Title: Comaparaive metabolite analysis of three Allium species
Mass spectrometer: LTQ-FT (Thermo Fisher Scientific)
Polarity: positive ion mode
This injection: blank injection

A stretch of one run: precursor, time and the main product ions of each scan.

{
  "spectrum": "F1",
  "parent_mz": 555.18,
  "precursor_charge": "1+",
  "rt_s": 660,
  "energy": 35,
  "ions": [[539.88, 20], [538.08, 7], [537.31, 37], [536.13, 7], [534.91, 12], [520.02, 15], [519.02, 7], [508.64, 26], [499.26, 9], [484.49, 8], [481.88, 6], [425.59, 7], [424.33, 9], [409.03, 11], [371.89, 100], [370.93, 43], [356.20, 13], [268.15, 9]]
}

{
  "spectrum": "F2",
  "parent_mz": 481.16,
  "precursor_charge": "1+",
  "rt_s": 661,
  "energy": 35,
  "ions": [[465.22, 4], [463.54, 36], [462.70, 12], [457.42, 9], [453.03, 5], [446.02, 13], [445.37, 6], [439.87, 100], [434.92, 19], [390.86, 6], [372.10, 7], [371.23, 10], [318.85, 8], [307.12, 4], [298.21, 6], [297.53, 4], [149.06, 5]]
}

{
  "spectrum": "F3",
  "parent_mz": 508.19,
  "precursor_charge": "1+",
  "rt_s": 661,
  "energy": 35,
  "ions": [[462.53, 53], [461.78, 9], [444.94, 100], [428.92, 4], [370.95, 92], [362.92, 5], [355.10, 4], [297.01, 41], [281.10, 24], [223.04, 29], [207.22, 8], [166.89, 7], [149.11, 15]]
}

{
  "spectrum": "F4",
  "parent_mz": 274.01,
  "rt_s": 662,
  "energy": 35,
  "ions": [[256.02, 98], [255.17, 100], [248.00, 31], [246.89, 40], [246.17, 26], [245.55, 46], [244.08, 25], [233.02, 68], [232.13, 35], [229.92, 37], [227.82, 39], [217.22, 51], [203.24, 38], [201.27, 23], [177.27, 35], [163.03, 29], [149.24, 25], [121.21, 23]]
}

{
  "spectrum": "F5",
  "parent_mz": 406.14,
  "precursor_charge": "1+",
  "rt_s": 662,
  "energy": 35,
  "ions": [[397.81, 21], [391.97, 12], [390.93, 68], [390.15, 31], [387.90, 32], [382.72, 30], [381.85, 10], [379.93, 10], [377.04, 22], [370.40, 30], [364.98, 97], [361.86, 35], [359.93, 24], [354.49, 10], [328.19, 19], [316.94, 100], [315.89, 30], [170.14, 12]]
}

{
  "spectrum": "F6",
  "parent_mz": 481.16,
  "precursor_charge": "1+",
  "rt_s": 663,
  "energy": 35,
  "ions": [[472.49, 7], [464.90, 4], [463.68, 37], [463.04, 34], [457.18, 15], [453.15, 4], [445.89, 30], [439.83, 100], [437.72, 4], [435.89, 9], [434.89, 22], [416.93, 4], [408.62, 3], [406.93, 5], [386.61, 3], [372.05, 8], [371.04, 6], [297.02, 5]]
}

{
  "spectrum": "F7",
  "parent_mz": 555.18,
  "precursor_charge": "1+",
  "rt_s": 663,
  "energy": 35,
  "ions": [[548.45, 13], [539.80, 26], [538.29, 23], [536.89, 25], [535.14, 8], [524.96, 8], [519.66, 20], [508.86, 31], [454.82, 9], [440.83, 6], [426.66, 12], [408.93, 12], [394.22, 11], [371.97, 100], [370.93, 74], [356.07, 20], [355.12, 12], [223.30, 7]]
}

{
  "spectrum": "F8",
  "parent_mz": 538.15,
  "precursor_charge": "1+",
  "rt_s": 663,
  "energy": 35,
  "ions": [[524.00, 33], [523.25, 31], [520.89, 92], [520.04, 100], [506.98, 23], [505.08, 66], [504.47, 42], [502.00, 23], [500.08, 23], [496.70, 42], [491.72, 36], [446.12, 31], [424.78, 29], [396.94, 22], [384.04, 21], [298.82, 59], [283.34, 58], [281.22, 35]]
}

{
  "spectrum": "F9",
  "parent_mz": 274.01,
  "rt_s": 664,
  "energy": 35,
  "ions": [[256.14, 60], [255.20, 100], [246.22, 19], [233.02, 46], [231.05, 20], [230.07, 50], [228.98, 12], [217.30, 45], [214.85, 12], [203.25, 22], [202.04, 18], [201.19, 24], [189.13, 13], [179.35, 12], [176.16, 14], [175.25, 18], [163.15, 15], [161.04, 14]]
}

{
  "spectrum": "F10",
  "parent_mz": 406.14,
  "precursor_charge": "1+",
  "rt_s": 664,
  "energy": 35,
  "ions": [[403.78, 16], [401.25, 11], [397.17, 13], [391.85, 15], [390.55, 44], [388.25, 22], [382.73, 39], [380.49, 21], [379.82, 22], [376.32, 10], [364.92, 100], [362.34, 16], [360.57, 17], [359.95, 20], [359.11, 9], [316.77, 75], [315.73, 10], [281.28, 7]]
}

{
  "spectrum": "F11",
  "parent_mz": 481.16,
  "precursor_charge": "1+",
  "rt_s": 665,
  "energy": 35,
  "ions": [[465.88, 5], [464.87, 3], [463.75, 19], [463.07, 35], [446.09, 25], [439.91, 100], [436.89, 4], [435.15, 6], [434.52, 4], [419.51, 6], [406.74, 5], [372.12, 6], [297.32, 7]]
}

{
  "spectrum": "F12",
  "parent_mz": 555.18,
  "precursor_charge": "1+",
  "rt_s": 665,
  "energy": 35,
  "ions": [[540.85, 11], [539.72, 19], [537.17, 22], [536.15, 9], [528.44, 8], [519.89, 15], [513.72, 5], [509.77, 6], [508.69, 17], [507.86, 5], [433.32, 6], [424.19, 5], [408.87, 15], [372.04, 100], [371.03, 53], [356.15, 10], [355.33, 8], [268.03, 5]]
}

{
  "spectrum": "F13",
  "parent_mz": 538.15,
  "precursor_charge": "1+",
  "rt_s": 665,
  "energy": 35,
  "ions": [[524.36, 20], [521.88, 15], [520.69, 70], [519.66, 100], [510.56, 37], [508.94, 14], [505.27, 16], [492.43, 18], [491.49, 24], [469.88, 19], [463.83, 19], [462.58, 16], [445.67, 17], [425.08, 12], [415.89, 13], [344.10, 19], [283.00, 23], [281.05, 47]]
}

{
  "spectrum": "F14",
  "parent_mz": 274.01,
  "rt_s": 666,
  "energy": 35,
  "ions": [[258.57, 21], [256.09, 63], [255.18, 100], [233.86, 16], [232.96, 46], [232.13, 35], [231.18, 23], [229.78, 40], [228.12, 38], [217.20, 36], [203.26, 20], [201.07, 34], [189.17, 33], [163.27, 16], [161.14, 15], [149.06, 23], [121.22, 17], [119.24, 16]]
}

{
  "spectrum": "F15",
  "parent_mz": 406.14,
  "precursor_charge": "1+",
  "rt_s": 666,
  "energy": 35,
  "ions": [[398.08, 11], [391.16, 27], [390.16, 14], [389.29, 7], [387.49, 7], [382.46, 29], [380.51, 15], [379.31, 9], [368.15, 8], [364.83, 100], [363.57, 27], [360.30, 10], [345.63, 50], [332.27, 7], [316.96, 80], [316.01, 16], [295.19, 7], [228.22, 7]]
}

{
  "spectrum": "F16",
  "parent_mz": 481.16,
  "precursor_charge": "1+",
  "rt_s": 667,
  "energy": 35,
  "ions": [[480.96, 4], [471.37, 5], [467.02, 5], [465.86, 7], [463.30, 65], [457.81, 4], [456.99, 8], [452.87, 6], [446.10, 23], [445.18, 9], [443.91, 4], [439.94, 100], [434.90, 11], [371.96, 10], [318.78, 4], [297.00, 4], [223.01, 4], [207.14, 5]]
}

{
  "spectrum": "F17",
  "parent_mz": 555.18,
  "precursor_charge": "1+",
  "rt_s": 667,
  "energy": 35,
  "ions": [[548.76, 7], [542.67, 8], [540.20, 6], [539.44, 17], [538.41, 5], [537.45, 23], [536.64, 24], [519.68, 20], [514.01, 6], [508.82, 20], [496.92, 5], [467.23, 19], [442.25, 5], [420.76, 8], [408.79, 16], [372.03, 100], [370.99, 44], [356.09, 16]]
}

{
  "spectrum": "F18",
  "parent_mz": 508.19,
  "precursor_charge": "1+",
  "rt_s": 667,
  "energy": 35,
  "ions": [[462.53, 70], [461.49, 4], [444.96, 100], [429.09, 4], [370.93, 80], [362.94, 4], [354.96, 3], [298.88, 5], [297.08, 36], [296.44, 4], [281.13, 15], [225.18, 3], [223.10, 28], [207.19, 8], [166.91, 12], [149.03, 13]]
}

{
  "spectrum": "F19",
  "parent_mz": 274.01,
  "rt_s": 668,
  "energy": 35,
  "ions": [[258.66, 21], [256.01, 100], [255.15, 98], [246.91, 30], [245.78, 55], [233.05, 55], [232.04, 16], [230.94, 24], [229.97, 23], [227.72, 17], [217.19, 47], [203.08, 38], [202.12, 20], [201.31, 23], [189.18, 23], [163.15, 26], [149.22, 30], [121.12, 20]]
}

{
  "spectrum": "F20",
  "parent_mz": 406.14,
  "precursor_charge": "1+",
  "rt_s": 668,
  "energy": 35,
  "ions": [[397.80, 11], [397.19, 15], [390.93, 15], [388.72, 10], [387.96, 27], [385.17, 19], [382.66, 21], [380.98, 8], [377.81, 10], [369.95, 5], [364.87, 100], [362.83, 11], [362.20, 16], [360.08, 16], [316.85, 49], [316.14, 8], [313.90, 5], [222.29, 8]]
}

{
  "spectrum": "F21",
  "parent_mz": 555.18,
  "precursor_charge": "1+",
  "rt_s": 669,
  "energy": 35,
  "ions": [[540.79, 10], [539.87, 20], [539.17, 18], [537.18, 40], [536.30, 16], [535.20, 8], [527.87, 10], [520.13, 16], [519.49, 15], [508.66, 15], [482.15, 9], [426.51, 9], [408.96, 11], [372.01, 100], [370.98, 95], [355.94, 23], [355.07, 21], [281.03, 9]]
}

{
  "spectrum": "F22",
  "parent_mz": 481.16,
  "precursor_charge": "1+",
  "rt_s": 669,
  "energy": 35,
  "ions": [[465.83, 10], [463.63, 46], [462.69, 10], [456.74, 6], [452.84, 7], [445.83, 28], [439.92, 100], [435.86, 8], [435.02, 19], [425.12, 7], [390.73, 6], [372.03, 7], [370.90, 5], [369.48, 5], [318.84, 8], [298.04, 7], [224.15, 5], [222.97, 6]]
}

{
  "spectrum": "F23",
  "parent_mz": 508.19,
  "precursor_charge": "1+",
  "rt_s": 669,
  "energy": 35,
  "ions": [[462.59, 52], [461.92, 18], [444.86, 100], [429.17, 4], [371.01, 69], [355.11, 7], [296.91, 35], [281.01, 20], [240.54, 4], [223.18, 22], [207.06, 8], [166.78, 7], [149.07, 11]]
}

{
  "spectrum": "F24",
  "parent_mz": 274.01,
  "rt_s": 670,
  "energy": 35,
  "ions": [[256.24, 100], [255.22, 57], [246.99, 43], [246.12, 96], [245.33, 39], [233.00, 82], [231.96, 34], [230.93, 27], [229.91, 73], [228.00, 25], [217.31, 72], [203.19, 25], [202.11, 32], [201.05, 28], [175.13, 49], [163.17, 30], [149.21, 31], [135.17, 38]]
}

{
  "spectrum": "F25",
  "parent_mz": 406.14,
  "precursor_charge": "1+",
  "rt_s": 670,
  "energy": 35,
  "ions": [[390.90, 12], [388.93, 6], [388.06, 16], [386.95, 7], [382.56, 22], [374.18, 8], [369.77, 9], [364.96, 76], [363.74, 6], [362.68, 7], [361.76, 6], [334.54, 7], [328.29, 7], [318.91, 8], [318.23, 7], [316.76, 100], [315.83, 9], [180.83, 8]]
}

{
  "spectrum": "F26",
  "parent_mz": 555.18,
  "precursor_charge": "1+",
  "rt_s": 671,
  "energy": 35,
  "ions": [[548.44, 12], [544.55, 9], [543.18, 7], [539.80, 21], [538.64, 7], [537.28, 25], [536.27, 6], [519.78, 17], [513.62, 10], [508.62, 11], [498.98, 10], [483.19, 8], [445.97, 7], [408.94, 8], [371.99, 100], [371.01, 54], [356.01, 9], [355.00, 10]]
}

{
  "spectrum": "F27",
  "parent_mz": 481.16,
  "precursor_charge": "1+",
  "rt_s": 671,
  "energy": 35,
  "ions": [[467.38, 4], [465.47, 5], [463.64, 36], [462.82, 14], [457.59, 3], [456.93, 3], [454.18, 11], [453.27, 6], [445.91, 15], [439.86, 100], [436.74, 7], [436.00, 4], [434.70, 14], [384.60, 4], [372.16, 8], [318.70, 4], [297.07, 4], [223.11, 3]]
}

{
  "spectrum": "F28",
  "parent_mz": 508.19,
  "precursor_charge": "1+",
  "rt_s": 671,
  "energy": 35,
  "ions": [[462.64, 45], [461.99, 31], [444.94, 100], [428.99, 4], [370.92, 95], [355.10, 4], [296.85, 40], [281.07, 14], [223.07, 28], [207.10, 6], [166.94, 8], [149.15, 13]]
}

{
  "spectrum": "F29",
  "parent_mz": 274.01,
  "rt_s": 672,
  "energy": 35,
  "ions": [[273.64, 33], [272.01, 24], [259.02, 24], [256.26, 69], [255.47, 100], [246.79, 49], [246.08, 24], [245.30, 29], [233.09, 89], [231.95, 42], [231.05, 22], [230.16, 33], [229.38, 40], [227.93, 37], [217.11, 39], [202.95, 25], [201.40, 43], [189.15, 34]]
}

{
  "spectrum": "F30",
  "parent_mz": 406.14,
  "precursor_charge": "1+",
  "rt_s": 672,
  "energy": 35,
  "ions": [[394.27, 9], [390.82, 10], [388.18, 18], [385.23, 10], [382.73, 29], [380.80, 8], [376.64, 5], [365.31, 6], [364.63, 100], [362.76, 12], [361.80, 10], [351.81, 5], [333.29, 7], [326.15, 6], [316.83, 62], [315.65, 11], [213.26, 6], [193.06, 6]]
}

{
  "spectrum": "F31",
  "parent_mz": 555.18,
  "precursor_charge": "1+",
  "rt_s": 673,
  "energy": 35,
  "ions": [[539.54, 17], [537.22, 44], [536.19, 12], [534.54, 20], [531.13, 14], [528.98, 9], [524.94, 9], [519.46, 17], [511.81, 14], [508.46, 10], [483.49, 9], [461.17, 18], [427.55, 10], [421.36, 11], [408.88, 18], [372.02, 100], [370.93, 59], [356.18, 15]]
}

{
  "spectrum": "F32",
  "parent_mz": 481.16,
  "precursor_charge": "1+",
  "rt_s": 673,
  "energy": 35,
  "ions": [[466.04, 19], [463.47, 43], [462.65, 14], [457.87, 7], [452.87, 6], [446.01, 24], [440.00, 100], [439.39, 9], [435.84, 11], [435.02, 27], [424.99, 5], [389.12, 5], [372.12, 7], [368.89, 5], [322.28, 5], [318.91, 10], [223.93, 9], [223.06, 5]]
}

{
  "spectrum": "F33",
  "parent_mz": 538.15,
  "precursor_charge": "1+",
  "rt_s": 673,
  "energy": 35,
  "ions": [[521.14, 29], [519.79, 76], [509.45, 16], [506.33, 24], [505.17, 16], [496.91, 38], [492.44, 17], [491.46, 40], [471.85, 100], [469.96, 31], [465.04, 13], [446.06, 17], [425.06, 34], [392.75, 13], [312.05, 19], [310.30, 18], [281.13, 12], [209.14, 15]]
}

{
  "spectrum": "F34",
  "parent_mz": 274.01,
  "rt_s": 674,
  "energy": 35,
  "ions": [[256.12, 100], [255.26, 96], [246.95, 36], [246.00, 37], [233.17, 43], [232.45, 28], [230.87, 42], [229.97, 44], [218.21, 19], [217.34, 49], [203.24, 31], [202.23, 18], [191.13, 28], [189.09, 17], [177.16, 42], [163.22, 32], [149.23, 20], [145.18, 17]]
}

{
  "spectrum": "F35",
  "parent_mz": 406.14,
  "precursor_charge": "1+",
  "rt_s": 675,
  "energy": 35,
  "ions": [[406.01, 9], [398.97, 16], [390.89, 12], [390.15, 10], [388.12, 36], [382.52, 64], [377.88, 9], [373.24, 23], [367.99, 8], [364.82, 100], [364.00, 9], [362.96, 23], [352.29, 14], [330.95, 8], [316.93, 68], [302.51, 9], [272.84, 9], [271.01, 9]]
}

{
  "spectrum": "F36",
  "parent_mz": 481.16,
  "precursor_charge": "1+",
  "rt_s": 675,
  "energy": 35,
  "ions": [[472.24, 3], [466.04, 9], [465.40, 5], [463.49, 33], [462.76, 14], [462.08, 4], [457.10, 9], [456.23, 4], [454.59, 4], [452.43, 5], [445.93, 31], [445.20, 11], [439.86, 100], [436.84, 4], [435.86, 5], [434.66, 12], [372.05, 6], [318.80, 8]]
}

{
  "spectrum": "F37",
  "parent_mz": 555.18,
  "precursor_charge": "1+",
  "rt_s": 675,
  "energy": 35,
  "ions": [[539.82, 20], [537.18, 33], [536.18, 9], [520.00, 13], [519.25, 10], [509.16, 13], [508.25, 8], [467.46, 7], [457.95, 8], [424.98, 8], [422.73, 7], [410.01, 7], [409.00, 13], [371.98, 100], [370.89, 63], [356.08, 20], [355.29, 15], [268.00, 13]]
}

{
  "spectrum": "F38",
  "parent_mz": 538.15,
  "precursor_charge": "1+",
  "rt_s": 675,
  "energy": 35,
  "ions": [[522.86, 45], [522.04, 57], [520.83, 100], [519.81, 73], [518.76, 27], [504.91, 74], [503.30, 55], [496.90, 45], [495.87, 30], [491.66, 43], [479.80, 29], [474.83, 33], [446.17, 65], [425.31, 33], [392.88, 27], [283.25, 29], [282.48, 49], [280.96, 33]]
}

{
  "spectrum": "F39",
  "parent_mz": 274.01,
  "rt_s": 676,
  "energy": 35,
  "ions": [[256.00, 75], [255.17, 100], [246.86, 18], [246.04, 21], [245.33, 14], [232.93, 42], [231.90, 31], [231.04, 14], [230.15, 21], [229.10, 21], [227.84, 28], [217.16, 76], [203.09, 46], [201.52, 13], [189.43, 19], [175.26, 14], [171.20, 12], [163.21, 17]]
}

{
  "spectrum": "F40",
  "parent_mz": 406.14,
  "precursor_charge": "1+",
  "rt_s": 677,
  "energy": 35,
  "ions": [[405.98, 12], [390.99, 22], [389.89, 6], [388.98, 10], [388.00, 5], [387.00, 5], [382.62, 38], [378.29, 6], [364.86, 80], [362.71, 27], [360.09, 8], [349.62, 6], [343.92, 5], [342.24, 6], [333.34, 6], [316.84, 100], [315.84, 7], [262.02, 11]]
}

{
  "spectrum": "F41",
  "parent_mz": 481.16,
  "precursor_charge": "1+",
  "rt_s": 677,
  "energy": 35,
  "ions": [[465.89, 5], [463.80, 26], [463.10, 32], [457.05, 6], [452.86, 3], [445.99, 15], [445.09, 5], [441.05, 4], [439.99, 100], [437.95, 7], [436.76, 4], [435.83, 5], [434.99, 15], [394.80, 4], [371.94, 7], [318.81, 5], [282.19, 8]]
}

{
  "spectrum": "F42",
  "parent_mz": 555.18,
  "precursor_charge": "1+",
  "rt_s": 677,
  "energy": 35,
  "ions": [[540.88, 5], [539.56, 15], [537.24, 33], [535.97, 14], [520.00, 24], [519.19, 5], [511.35, 12], [508.70, 31], [493.64, 7], [481.90, 5], [472.73, 10], [467.50, 6], [458.37, 5], [408.86, 11], [371.90, 100], [370.92, 42], [356.19, 18], [355.34, 17]]
}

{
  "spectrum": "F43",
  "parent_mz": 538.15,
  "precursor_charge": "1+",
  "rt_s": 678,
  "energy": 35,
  "ions": [[523.09, 31], [520.67, 100], [519.71, 46], [509.88, 27], [504.92, 22], [502.39, 19], [498.85, 38], [492.85, 16], [492.14, 33], [482.49, 19], [471.69, 15], [469.82, 25], [463.99, 15], [462.45, 21], [459.99, 20], [365.25, 17], [311.65, 16], [281.20, 55]]
}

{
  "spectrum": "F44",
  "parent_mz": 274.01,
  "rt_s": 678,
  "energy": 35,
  "ions": [[274.04, 31], [261.88, 42], [259.00, 51], [256.04, 100], [255.27, 46], [247.04, 38], [246.41, 81], [245.64, 93], [233.97, 40], [233.01, 92], [232.02, 47], [230.11, 71], [227.97, 37], [217.27, 37], [203.23, 51], [191.30, 31], [189.13, 32], [177.14, 26]]
}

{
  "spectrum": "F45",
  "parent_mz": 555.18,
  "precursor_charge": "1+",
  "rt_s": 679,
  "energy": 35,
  "ions": [[540.98, 6], [539.83, 13], [537.19, 32], [536.29, 14], [534.40, 10], [531.12, 6], [526.71, 5], [519.91, 16], [519.07, 12], [513.74, 7], [508.82, 14], [505.82, 5], [505.16, 13], [408.71, 15], [371.91, 100], [370.92, 41], [356.16, 18], [355.34, 12]]
}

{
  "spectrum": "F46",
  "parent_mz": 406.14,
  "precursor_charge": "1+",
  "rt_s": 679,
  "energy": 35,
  "ions": [[390.90, 38], [390.17, 22], [388.94, 10], [388.29, 14], [383.09, 8], [382.32, 20], [379.84, 10], [376.86, 11], [367.50, 7], [365.91, 24], [364.77, 78], [363.07, 22], [359.77, 32], [333.85, 11], [318.84, 7], [316.93, 100], [316.14, 25], [240.15, 10]]
}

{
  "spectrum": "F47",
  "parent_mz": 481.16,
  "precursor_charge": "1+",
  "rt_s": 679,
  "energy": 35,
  "ions": [[466.34, 10], [463.77, 35], [462.76, 23], [457.67, 7], [457.04, 6], [453.56, 4], [452.72, 8], [445.93, 24], [445.10, 10], [439.97, 100], [436.88, 8], [434.96, 24], [417.45, 7], [408.74, 6], [372.01, 10], [318.93, 7], [297.30, 6], [223.30, 5]]
}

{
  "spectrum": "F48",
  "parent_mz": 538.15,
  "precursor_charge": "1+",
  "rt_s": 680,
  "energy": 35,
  "ions": [[523.12, 36], [521.14, 69], [520.53, 64], [519.67, 81], [511.55, 35], [504.99, 72], [504.03, 81], [493.10, 33], [492.00, 100], [491.23, 48], [481.19, 53], [474.89, 26], [424.92, 27], [313.23, 30], [308.70, 45], [283.06, 59], [281.00, 59], [274.21, 25]]
}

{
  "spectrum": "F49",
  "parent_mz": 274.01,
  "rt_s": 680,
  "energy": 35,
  "ions": [[272.02, 11], [258.92, 14], [256.47, 34], [255.54, 100], [250.90, 10], [248.01, 19], [247.00, 13], [246.12, 38], [234.93, 11], [232.99, 67], [231.83, 22], [229.92, 31], [217.34, 14], [204.24, 16], [200.91, 10], [189.18, 23], [186.82, 13], [149.15, 12]]
}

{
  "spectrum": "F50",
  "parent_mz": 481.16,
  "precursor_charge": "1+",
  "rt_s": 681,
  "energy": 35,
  "ions": [[471.90, 8], [466.32, 11], [463.50, 40], [462.44, 5], [461.48, 5], [457.81, 11], [445.99, 9], [439.85, 100], [437.99, 7], [435.89, 11], [434.90, 24], [421.60, 3], [390.63, 8], [372.17, 10], [366.87, 5], [318.95, 6], [297.83, 5]]
}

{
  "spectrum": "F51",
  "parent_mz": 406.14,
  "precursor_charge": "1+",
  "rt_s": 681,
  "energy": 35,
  "ions": [[405.75, 9], [397.78, 14], [392.05, 12], [391.02, 26], [388.20, 16], [387.02, 5], [386.15, 14], [382.76, 25], [380.58, 7], [377.59, 15], [370.97, 10], [367.50, 11], [364.80, 100], [362.95, 9], [328.62, 6], [318.03, 8], [316.83, 45], [315.89, 20]]
}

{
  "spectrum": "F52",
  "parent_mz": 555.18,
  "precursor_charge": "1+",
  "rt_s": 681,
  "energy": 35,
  "ions": [[548.68, 11], [542.96, 14], [540.71, 9], [539.75, 18], [537.35, 25], [536.44, 23], [527.34, 7], [520.00, 10], [518.95, 7], [508.74, 17], [468.43, 10], [408.79, 14], [407.18, 8], [372.05, 100], [371.07, 40], [356.15, 22], [355.20, 14], [267.98, 5]]
}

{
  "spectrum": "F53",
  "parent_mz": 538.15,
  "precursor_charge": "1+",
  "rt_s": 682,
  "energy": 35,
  "ions": [[522.42, 17], [520.27, 100], [519.56, 38], [504.82, 13], [496.68, 26], [491.89, 51], [471.93, 33], [465.61, 26], [464.02, 12], [462.90, 24], [445.29, 42], [426.13, 15], [406.56, 23], [379.84, 12], [379.11, 12], [298.94, 35], [282.98, 22], [281.12, 28]]
}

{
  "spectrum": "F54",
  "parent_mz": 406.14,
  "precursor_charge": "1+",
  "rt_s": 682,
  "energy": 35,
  "ions": [[393.01, 13], [390.85, 13], [387.91, 12], [383.13, 14], [382.37, 9], [379.76, 5], [377.10, 6], [370.72, 6], [364.89, 100], [363.12, 5], [361.98, 13], [360.12, 6], [349.31, 9], [326.69, 6], [317.92, 6], [316.92, 47], [315.87, 26], [314.72, 9]]
}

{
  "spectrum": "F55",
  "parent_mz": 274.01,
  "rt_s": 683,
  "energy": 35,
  "ions": [[260.85, 12], [256.04, 47], [255.24, 100], [253.68, 18], [246.51, 21], [245.62, 28], [242.04, 12], [233.24, 16], [232.43, 18], [230.62, 48], [217.24, 35], [202.61, 12], [201.28, 30], [174.51, 12], [163.10, 12], [149.06, 19], [109.33, 11], [95.26, 13]]
}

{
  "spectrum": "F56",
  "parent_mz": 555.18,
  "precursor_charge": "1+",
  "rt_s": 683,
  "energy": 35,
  "ions": [[549.21, 6], [542.77, 11], [540.69, 10], [539.69, 19], [537.40, 19], [536.49, 20], [534.32, 11], [519.76, 31], [518.75, 8], [508.72, 22], [473.93, 5], [467.20, 7], [408.81, 8], [406.96, 5], [372.06, 100], [370.98, 36], [356.13, 5], [355.40, 11]]
}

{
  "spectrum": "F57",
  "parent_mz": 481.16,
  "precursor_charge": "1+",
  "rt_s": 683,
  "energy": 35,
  "ions": [[467.00, 9], [465.41, 7], [463.79, 34], [462.98, 13], [458.69, 7], [457.16, 9], [456.28, 4], [452.85, 6], [445.92, 25], [439.86, 100], [435.73, 9], [434.75, 11], [426.08, 7], [395.02, 5], [388.88, 6], [318.88, 8], [298.12, 5], [224.13, 5]]
}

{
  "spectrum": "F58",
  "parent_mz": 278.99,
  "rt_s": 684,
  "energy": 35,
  "ions": [[264.05, 3], [262.95, 100], [260.90, 19], [253.05, 20], [238.01, 48], [237.22, 15], [236.35, 4], [235.05, 98], [233.10, 5], [224.97, 3], [220.98, 36], [211.08, 6], [209.07, 14], [207.09, 16], [205.04, 17], [193.09, 62], [149.04, 4]]
}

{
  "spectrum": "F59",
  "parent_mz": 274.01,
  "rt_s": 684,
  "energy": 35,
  "ions": [[258.89, 21], [256.04, 61], [255.12, 100], [246.76, 27], [245.13, 19], [233.02, 74], [232.22, 49], [231.23, 28], [229.98, 36], [228.08, 21], [217.29, 63], [203.26, 37], [202.26, 19], [201.15, 21], [190.24, 18], [189.26, 26], [163.33, 24], [149.16, 25]]
}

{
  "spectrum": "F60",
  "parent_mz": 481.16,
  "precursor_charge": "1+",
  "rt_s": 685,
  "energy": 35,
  "ions": [[473.89, 3], [463.74, 23], [463.04, 21], [457.87, 3], [452.70, 9], [446.10, 29], [440.89, 3], [439.87, 100], [438.07, 4], [435.77, 4], [434.92, 28], [390.78, 4], [372.12, 4], [334.24, 3], [318.92, 4], [297.90, 6], [223.15, 6]]
}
